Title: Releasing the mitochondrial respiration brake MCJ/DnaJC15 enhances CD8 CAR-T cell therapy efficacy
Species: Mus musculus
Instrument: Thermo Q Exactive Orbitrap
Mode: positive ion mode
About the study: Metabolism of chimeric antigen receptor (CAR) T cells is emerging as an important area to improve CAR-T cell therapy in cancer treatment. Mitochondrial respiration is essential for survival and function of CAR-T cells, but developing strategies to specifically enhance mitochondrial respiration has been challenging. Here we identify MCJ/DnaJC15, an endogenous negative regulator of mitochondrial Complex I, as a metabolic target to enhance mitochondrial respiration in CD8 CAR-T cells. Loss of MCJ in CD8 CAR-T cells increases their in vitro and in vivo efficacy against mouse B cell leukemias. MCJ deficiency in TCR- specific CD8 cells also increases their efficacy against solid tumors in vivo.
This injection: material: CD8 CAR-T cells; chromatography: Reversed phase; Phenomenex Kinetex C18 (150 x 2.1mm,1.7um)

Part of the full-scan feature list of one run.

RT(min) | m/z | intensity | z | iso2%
1.10 | 193.065 | 3.9e4 | - | -
1.10 | 186.956 | 9.9e5 | - | -
1.10 | 459.209 | 2.2e5 | 1 | -
1.10 | 83.536 | 1.3e5 | - | -
1.10 | 235.049 | 9.5e4 | - | -
1.10 | 190.993 | 4.7e4 | - | -
1.11 | 178.123 | 4.7e4 | - | -
1.11 | 207.985 | 6.8e5 | - | -
1.11 | 90.009 | 2.8e5 | - | -
1.11 | 157.999 | 8.5e4 | - | -
1.11 | 111.969 | 6.3e4 | - | -
1.12 | 112.018 | 4.0e5 | - | -
1.12 | 102.034 | 1.3e6 | - | -
1.12 | 160.076 | 2.9e5 | 1 | -
1.12 | 271.227 | 1.1e5 | - | -
1.12 | 159.962 | 7.9e4 | - | -
1.12 | 177.102 | 7.2e4 | - | -
1.12 | 100.040 | 4.2e4 | - | -
1.13 | 113.964 | 1.1e6 | - | -
1.13 | 83.517 | 5.9e4 | - | -
1.13 | 232.980 | 7.5e4 | - | -
1.14 | 204.027 | 2.2e5 | - | -
1.14 | 176.032 | 9.0e4 | - | -
1.14 | 254.009 | 4.9e4 | - | -
1.14 | 206.022 | 4.3e4 | - | -
1.14 | 209.006 | 3.9e4 | - | -
1.14 | 182.985 | 1.0e6 | - | -
1.14 | 194.042 | 8.0e4 | - | -
1.14 | 357.281 | 5.8e4 | - | -
1.14 | 335.933 | 5.7e4 | - | -
1.14 | 275.938 | 4.5e4 | - | -
1.15 | 77.999 | 2.0e5 | - | -
1.15 | 97.992 | 5.0e4 | - | -
1.15 | 119.061 | 4.3e4 | - | -
1.15 | 97.515 | 2.6e5 | - | -
1.15 | 112.520 | 4.3e4 | - | -
1.16 | 157.999 | 7.4e4 | - | -
1.16 | 187.960 | 4.8e4 | - | -
1.16 | 157.999 | 8.0e4 | - | -
1.16 | 111.020 | 9.8e5 | - | -
1.16 | 154.990 | 5.3e5 | - | -
1.16 | 171.993 | 4.8e5 | - | -
1.17 | 199.988 | 4.0e5 | - | -
1.17 | 88.509 | 2.7e5 | - | -
1.17 | 257.968 | 1.4e5 | - | -
1.17 | 92.522 | 7.6e4 | - | -
1.17 | 330.166 | 4.3e4 | - | -
1.18 | 282.910 | 4.6e4 | - | -
1.18 | 82.537 | 1.1e6 | - | -
1.18 | 182.985 | 1.1e6 | - | -
1.18 | 159.006 | 4.5e5 | - | -
1.18 | 180.990 | 8.8e4 | - | -
1.18 | 84.960 | 4.4e4 | - | -
1.19 | 186.956 | 1.0e6 | - | -
1.20 | 162.998 | 1.0e5 | - | -
1.20 | 158.007 | 7.7e4 | - | -
1.20 | 125.986 | 5.7e5 | - | -
1.20 | 91.028 | 2.0e5 | - | -
1.21 | 141.959 | 1.0e6 | - | -
1.21 | 199.997 | 2.6e5 | - | -
1.21 | 247.167 | 1.6e5 | - | -
1.21 | 171.102 | 4.2e4 | - | -
1.21 | 100.112 | 8.0e5 | 1 | -
1.21 | 99.014 | 2.7e5 | - | -
1.21 | 112.520 | 4.4e4 | - | -
1.21 | 217.155 | 8.5e4 | - | -
1.21 | 166.097 | 4.7e4 | - | -
1.21 | 167.977 | 3.9e4 | - | -
1.22 | 157.999 | 6.8e4 | - | -
1.23 | 157.999 | 7.7e4 | - | -
1.25 | 186.956 | 9.9e5 | - | -
1.25 | 109.023 | 1.2e5 | - | -
1.26 | 182.985 | 1.1e6 | - | -
1.26 | 110.542 | 1.7e5 | - | -
1.27 | 110.009 | 5.6e4 | - | -
1.27 | 247.129 | 4.7e4 | - | -
1.28 | 104.031 | 4.0e4 | - | -
1.28 | 202.078 | 8.2e5 | - | -
1.28 | 110.522 | 2.0e5 | - | -
1.29 | 182.985 | 1.1e6 | - | -
1.29 | 367.150 | 9.0e4 | - | -
1.29 | 73.532 | 5.1e5 | - | -
1.29 | 249.939 | 5.0e4 | - | -
1.30 | 186.956 | 9.9e5 | - | -
1.30 | 68.994 | 1.4e5 | - | -
1.30 | 82.022 | 1.4e5 | - | -
1.30 | 141.959 | 1.1e6 | - | -
1.31 | 131.974 | 1.6e5 | - | -
1.31 | 157.999 | 7.2e4 | - | -
1.34 | 118.528 | 2.2e5 | - | -
1.34 | 205.029 | 7.7e4 | - | -
1.34 | 147.031 | 7.3e4 | - | -
1.34 | 99.512 | 9.7e5 | - | -
1.34 | 181.986 | 6.8e4 | - | -
1.34 | 228.045 | 4.5e4 | - | -
1.35 | 202.078 | 8.0e5 | - | -
1.35 | 179.029 | 4.3e4 | - | -
1.35 | 99.044 | 7.3e4 | - | -
1.37 | 151.035 | 1.8e5 | - | -
1.37 | 112.520 | 3.9e4 | - | -
